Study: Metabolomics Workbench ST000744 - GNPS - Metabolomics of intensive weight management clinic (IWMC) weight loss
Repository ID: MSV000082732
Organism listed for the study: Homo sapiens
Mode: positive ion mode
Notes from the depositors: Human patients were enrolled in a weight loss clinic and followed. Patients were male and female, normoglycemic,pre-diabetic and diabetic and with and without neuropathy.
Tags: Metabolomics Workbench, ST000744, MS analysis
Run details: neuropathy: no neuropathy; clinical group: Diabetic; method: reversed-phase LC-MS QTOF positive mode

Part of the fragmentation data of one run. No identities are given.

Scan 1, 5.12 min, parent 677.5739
184.0733 1.00, 185.0765 0.33, 186.0781 0.17, 659.5403 0.04

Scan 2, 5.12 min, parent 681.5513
681.5513 1.00, 622.4792 0.22, 621.3093 0.13, 498.4861 0.10,
565.2529 0.04, 509.1893 0.02, 474.4688 0.02, 492.4679 0.01,
509.2138 0.01, 468.4700 0.01

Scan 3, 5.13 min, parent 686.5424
391.2839 1.00, 675.5416 0.76, 279.1588 0.48, 686.5363 0.38,
149.0230 0.31, 184.0727 0.25, 638.4485 0.24, 514.4514 0.09,
167.0325 0.08, 205.0839 0.07, 514.4679 0.07, 645.3225 0.06,
408.3122 0.05, 261.1447 0.05

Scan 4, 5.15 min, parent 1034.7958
697.5251 1.00, 1034.7913 0.73, 638.4592 0.23, 644.3019 0.20,
643.3025 0.14, 514.4575 0.10, 644.3249 0.10, 413.2671 0.10,
698.5404 0.08, 697.5702 0.06, 981.7572 0.04

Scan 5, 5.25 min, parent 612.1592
612.1661 1.00, 355.0682 0.89, 281.0511 0.82, 297.0814 0.61,
595.1319 0.33, 223.0634 0.26, 207.0335 0.12, 267.0012 0.10,
371.1034 0.09, 299.0654 0.08, 373.0886 0.05, 373.0645 0.04

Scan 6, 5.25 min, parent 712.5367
701.5541 1.00, 184.0734 0.27, 695.5120 0.23, 664.4681 0.22,
540.4736 0.16, 677.4985 0.07

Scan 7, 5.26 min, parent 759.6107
701.5582 1.00, 759.6066 0.23, 184.0730 0.21

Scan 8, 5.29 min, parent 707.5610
707.5658 1.00, 648.4923 0.21, 524.4991 0.11, 500.4926 0.01,
494.4868 0.01, 518.4926 0.01, 429.2449 0.01, 494.5121 0.01

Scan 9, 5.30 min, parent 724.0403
664.4678 1.00, 540.4727 0.76, 665.4697 0.60, 541.4786 0.38,
724.0401 0.15

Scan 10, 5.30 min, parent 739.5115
739.5181 1.00, 680.4397 0.19, 722.5251 0.16, 704.5220 0.03,
556.4452 0.02, 546.4990 0.01, 162.9541 0.01, 422.2625 0.01

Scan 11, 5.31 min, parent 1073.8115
723.5450 1.00, 1073.8127 0.92, 664.4725 0.26, 643.3226 0.08,
724.5610 0.07, 540.4633 0.05, 701.5620 0.04

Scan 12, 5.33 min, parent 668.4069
651.3773 1.00, 595.3145 0.60, 668.4067 0.30, 539.2579 0.14,
159.0798 0.09, 253.1200 0.06, 215.1453 0.06, 309.1804 0.05,
231.0782 0.04

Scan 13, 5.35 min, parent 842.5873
842.5953 1.00, 699.5347 0.04, 723.5452 0.04, 518.4913 0.04,
452.4196 0.03, 262.2533 0.03, 724.5383 0.03, 782.4074 0.03,
783.4242 0.03, 665.4689 0.02, 783.5544 0.02, 782.5598 0.02,
500.4834 0.02, 452.3850 0.02, 264.2788 0.02, 784.5566 0.02,
184.0695 0.02, 500.4712 0.02, 802.5276 0.01, 783.4698 0.01,
653.4428 0.01, 190.1566 0.01, 839.9084 0.01, 701.5748 0.01,
676.4055 0.01, 784.5882 0.01, 782.4864 0.01, 59.0642 0.01,
189.1396 0.01

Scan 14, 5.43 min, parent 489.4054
489.4002 1.00, 59.0627 0.14, 377.1255 0.08, 335.1161 0.06,
317.0990 0.04

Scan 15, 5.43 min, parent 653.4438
653.4435 1.00, 119.0864 0.15, 533.3611 0.05, 529.4774 0.04,
302.1528 0.03, 301.1441 0.02, 547.3634 0.02, 533.3720 0.01,
430.1899 0.01, 636.3783 0.01, 133.0657 0.01, 59.0646 0.01

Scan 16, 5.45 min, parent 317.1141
317.1167 1.00, 258.1425 0.06, 256.9630 0.04, 274.9810 0.03,
264.2065 0.01, 98.9735 0.01

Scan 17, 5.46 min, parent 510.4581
510.4599 1.00, 469.3235 0.31, 59.0629 0.17, 493.4489 0.15,
492.3515 0.13, 469.3520 0.10, 475.4776 0.06, 469.3728 0.05,
119.0259 0.04, 443.4079 0.03, 184.0643 0.03

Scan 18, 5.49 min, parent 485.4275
485.4310 1.00, 59.0625 0.27, 452.3546 0.02, 71.0632 0.01,
271.2912 0.01

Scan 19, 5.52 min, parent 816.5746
816.5855 1.00, 758.5620 0.46, 219.1740 0.23, 758.5967 0.12,
799.5662 0.12, 490.2974 0.11, 757.4670 0.10, 220.1802 0.09,
184.0770 0.07, 234.1936 0.07, 233.1866 0.06, 796.5334 0.06,
431.2251 0.05, 798.6182 0.05, 776.5126 0.05, 490.2764 0.04,
799.5219 0.04, 781.5491 0.04, 730.5192 0.03, 409.1881 0.03,
431.2039 0.03, 799.6014 0.02, 781.5235 0.02, 731.5324 0.02,
627.5260 0.02

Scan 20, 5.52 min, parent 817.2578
730.5390 1.00, 759.5663 0.39, 219.1750 0.36, 800.5458 0.25,
184.0695 0.19, 491.2870 0.17, 800.5132 0.15, 470.2306 0.15,
758.4948 0.13, 179.1028 0.13, 688.3829 0.12, 744.4670 0.11,
491.3070 0.10, 490.3029 0.10, 787.5167 0.07, 786.5209 0.05,
409.1601 0.05, 632.3206 0.05

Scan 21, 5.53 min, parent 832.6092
774.5621 1.00, 184.0727 0.25, 731.5421 0.09, 687.4810 0.08,
575.3143 0.07, 691.5008 0.06, 786.5505 0.06, 647.4656 0.06,
550.3500 0.05, 429.2483 0.05, 773.5078 0.05, 752.5436 0.04,
750.5495 0.04

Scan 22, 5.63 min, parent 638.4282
621.3073 1.00, 638.4276 0.33, 509.1852 0.18, 565.2429 0.16,
88.1126 0.05

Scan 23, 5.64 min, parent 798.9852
184.0722 1.00, 391.2893 0.99, 149.0246 0.34, 615.5406 0.21,
86.0966 0.06, 629.3706 0.05

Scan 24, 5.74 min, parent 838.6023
780.5535 1.00, 838.6058 0.25, 184.0726 0.10

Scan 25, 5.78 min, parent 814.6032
756.5543 1.00, 814.6035 0.28, 184.0734 0.11

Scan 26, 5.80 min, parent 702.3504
184.0733 1.00, 685.5630 0.10, 185.0792 0.08

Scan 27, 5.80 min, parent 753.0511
725.5496 1.00, 703.5824 0.88, 753.0422 0.45, 184.0721 0.41,
666.4856 0.32, 619.4567 0.17, 725.5187 0.13, 666.4540 0.12,
542.4969 0.12, 743.4589 0.09

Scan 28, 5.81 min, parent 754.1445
184.0730 1.00, 726.5609 0.97, 704.5724 0.67, 727.5648 0.53,
725.5507 0.49, 667.4922 0.28, 703.5793 0.25, 744.4568 0.22,
705.5792 0.20, 703.5992 0.17, 620.4781 0.16, 728.5911 0.15,
185.0818 0.13, 619.4805 0.12, 703.5441 0.12, 745.4312 0.11,
668.4936 0.10, 666.4779 0.06, 543.4896 0.06, 542.5006 0.06,
525.3206 0.05, 725.5958 0.04

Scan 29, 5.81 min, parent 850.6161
792.5543 1.00, 184.0755 0.17, 311.2921 0.12

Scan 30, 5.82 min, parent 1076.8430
725.5504 1.00, 1076.8385 0.65, 666.4881 0.11, 542.4897 0.06

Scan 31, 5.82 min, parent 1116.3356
1116.3326 1.00, 726.5626 0.45, 725.5590 0.43, 667.4649 0.14,
802.5546 0.09, 1085.3083 0.08, 703.5549 0.07, 727.5734 0.06,
803.5454 0.05, 666.4683 0.05, 543.4928 0.05, 802.5267 0.05,
727.5434 0.05, 804.5491 0.05, 668.4827 0.04, 666.4953 0.03,
725.6187 0.02, 703.5972 0.02

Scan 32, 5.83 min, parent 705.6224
184.0726 1.00, 185.0756 0.55, 186.0773 0.29, 687.5684 0.11,
703.3301 0.05, 124.9996 0.04

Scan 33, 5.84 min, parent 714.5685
703.5693 1.00, 666.4803 0.29, 184.0720 0.23, 573.4853 0.16,
542.4852 0.14

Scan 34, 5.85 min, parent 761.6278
703.5718 1.00, 761.6198 0.24, 184.0727 0.21

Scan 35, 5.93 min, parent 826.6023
826.5933 1.00, 768.5490 0.80, 184.0721 0.16

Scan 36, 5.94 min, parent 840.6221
782.5678 1.00, 840.6147 0.27, 184.0731 0.11

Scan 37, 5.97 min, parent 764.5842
623.5034 1.00, 706.5372 0.72, 184.0729 0.31, 579.5359 0.07,
337.2733 0.07, 751.5703 0.05

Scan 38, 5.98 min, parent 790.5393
790.5460 1.00, 732.5523 0.43, 369.3509 0.24, 184.0735 0.09,
404.3903 0.08, 751.5723 0.08, 731.4597 0.08, 607.4707 0.07,
752.5751 0.07, 692.4965 0.02

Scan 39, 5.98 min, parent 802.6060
744.5529 1.00, 743.4664 0.38, 619.4670 0.38, 184.0728 0.24,
219.1744 0.13, 220.1796 0.06

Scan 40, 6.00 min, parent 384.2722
384.2722 1.00, 162.9454 0.22, 375.2633 0.15, 262.2557 0.15,
222.0186 0.08, 118.9208 0.08, 302.1497 0.05, 349.2978 0.04,
302.1386 0.03, 166.0567 0.03, 292.3014 0.02, 67.0558 0.02,
93.0699 0.02, 240.0359 0.02, 367.2628 0.02, 322.2480 0.01,
86.0949 0.01, 184.0710 0.01
